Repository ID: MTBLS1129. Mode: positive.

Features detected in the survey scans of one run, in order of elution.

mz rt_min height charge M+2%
186.036 3.10 3.2e3 - -
326.064 3.10 3.4e3 - -
726.343 3.11 3.8e3 2 -
239.966 3.12 1.2e4 - -
726.336 3.12 3.5e3 2 -
236.070 3.12 2.5e3 - -
219.896 3.13 2.4e3 - -
154.005 3.14 3.2e3 - -
696.436 3.14 2.7e3 1 -
147.035 3.14 2.6e3 - -
302.926 3.15 2.2e3 - -
713.425 3.15 3.1e3 1 -
217.107 3.16 7.1e3 - -
173.080 3.16 3.6e3 - -
301.075 3.16 2.6e3 - -
260.185 3.16 1.3e4 1 -
219.899 3.16 2.6e3 - -
258.130 3.16 2.2e3 - -
236.999 3.17 3.1e3 - -
358.713 3.17 3.1e3 - -
274.965 3.18 3.6e3 - -
167.549 3.18 3.6e3 - -
394.195 3.18 2.7e3 - -
241.105 3.18 2.7e3 - -
168.023 3.19 3.1e3 - -
173.929 3.19 2.7e3 - -
485.777 3.20 3.0e3 2 -
486.029 3.20 2.8e3 - -
837.997 3.20 2.2e3 - -
169.977 3.21 2.3e3 - -
271.114 3.22 8.5e3 - -
188.068 3.22 3.2e3 - -
271.117 3.22 8.3e3 - -
257.975 3.23 9.0e3 1 -
240.965 3.23 2.2e3 - -
255.010 3.23 2.1e3 - -
224.094 3.23 2.7e3 - -
285.124 3.24 2.9e3 - -
145.002 3.24 2.8e3 - -
89.507 3.24 2.7e3 - -
506.175 3.24 4.4e3 1 -
236.999 3.25 3.5e3 - -
236.073 3.25 2.7e3 - -
267.156 3.25 2.0e3 - -
274.968 3.25 3.6e3 - -
232.172 3.26 2.1e3 - -
272.936 3.26 1.0e4 - -
279.096 3.26 6.0e3 - -
271.916 3.26 2.9e3 - -
622.345 3.26 2.4e3 - -
240.968 3.26 2.3e3 - -
259.203 3.27 1.4e4 1 -
229.945 3.28 2.2e3 - -
553.531 3.29 4.8e3 2 -
737.706 3.29 2.9e3 3 -
553.781 3.30 6.8e3 2 -
256.168 3.30 2.7e3 - -
279.219 3.30 2.3e3 - -
203.063 3.30 9.6e3 - -
315.078 3.30 4.0e3 - -
282.903 3.30 4.0e3 - -
274.965 3.30 3.5e3 - -
271.920 3.30 3.4e3 - -
241.999 3.30 2.3e3 - -
278.027 3.30 2.2e3 - -
299.109 3.31 1.3e4 1 -
220.026 3.31 2.6e3 - -
258.130 3.31 2.0e3 - -
279.092 3.31 6.5e3 - -
165.046 3.32 4.2e3 - -
819.149 3.32 3.2e3 - -
744.684 3.32 2.7e3 - -
218.977 3.32 2.6e3 - -
285.131 3.32 2.3e3 - -
732.843 3.32 2.0e3 - -
732.584 3.32 2.0e3 2 -
185.114 3.33 1.6e4 - -
415.256 3.33 4.9e3 2 -
369.146 3.33 4.6e3 - -
869.817 3.33 4.3e3 - -
870.014 3.33 3.2e3 - -
725.015 3.33 3.2e3 3 -
869.617 3.33 3.1e3 1 -
724.847 3.33 2.6e3 3 -
870.215 3.33 2.3e3 - -
846.170 3.33 3.4e3 - -
705.391 3.33 3.4e3 - -
247.083 3.33 3.0e3 - -
245.917 3.33 2.5e3 - -
846.069 3.34 3.9e3 - -
245.914 3.34 2.6e3 - -
705.224 3.34 5.4e3 - -
274.968 3.34 3.3e3 - -
219.899 3.34 2.7e3 - -
236.070 3.34 2.4e3 - -
939.964 3.34 2.4e3 - -
939.849 3.34 2.3e3 - -
277.141 3.34 2.2e3 - -
229.142 3.34 2.2e3 - -
858.610 3.35 3.9e3 - -
